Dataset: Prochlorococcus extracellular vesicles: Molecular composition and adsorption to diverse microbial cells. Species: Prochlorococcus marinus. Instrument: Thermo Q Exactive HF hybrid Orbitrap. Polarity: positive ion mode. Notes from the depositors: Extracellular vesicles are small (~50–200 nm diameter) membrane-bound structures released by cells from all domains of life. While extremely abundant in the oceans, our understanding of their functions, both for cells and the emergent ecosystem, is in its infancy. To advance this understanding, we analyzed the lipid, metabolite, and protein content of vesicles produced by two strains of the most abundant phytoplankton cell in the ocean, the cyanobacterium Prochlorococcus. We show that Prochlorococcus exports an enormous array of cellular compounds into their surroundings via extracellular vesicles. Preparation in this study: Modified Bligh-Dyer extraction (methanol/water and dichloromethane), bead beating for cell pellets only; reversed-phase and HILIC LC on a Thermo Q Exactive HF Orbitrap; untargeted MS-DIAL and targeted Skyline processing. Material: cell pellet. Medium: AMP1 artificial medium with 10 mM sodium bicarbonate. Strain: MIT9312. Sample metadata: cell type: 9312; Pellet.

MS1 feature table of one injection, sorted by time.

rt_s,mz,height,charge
54,146.925,5.7e4,-
58,209.165,6.6e4,-
59,305.158,2.6e5,-
60,182.118,1.1e5,-
61,340.882,8.9e4,-
61,251.223,7.7e4,-
62,536.166,1.1e5,-
62,261.121,9.6e4,-
63,445.165,1.3e5,-
63,377.004,8.8e4,-
63,151.035,6.9e4,-
64,452.147,1.3e5,-
64,143.114,7.5e4,-
64,335.978,1.4e5,-
67,156.042,1.1e5,-
67,209.052,9.4e4,-
67,294.952,8.0e4,-
67,139.050,6.9e4,-
68,236.073,8.3e4,-
71,250.892,1.1e5,-
71,229.141,9.0e4,-
71,404.032,7.8e4,-
71,160.133,7.2e4,-
71,588.456,6.0e4,-
71,610.184,5.7e4,-
72,381.110,1.8e5,-
72,126.077,7.8e4,-
72,212.033,7.0e4,-
73,319.055,2.1e5,-
75,162.103,9.9e4,-
75,126.077,7.9e4,-
75,122.547,6.0e4,-
79,309.041,1.8e5,-
79,323.057,8.3e4,-
83,272.970,2.4e5,-
83,270.279,9.1e4,-
83,274.057,6.7e4,-
90,165.062,9.8e4,-
93,391.094,6.4e5,-
93,449.147,3.3e5,1
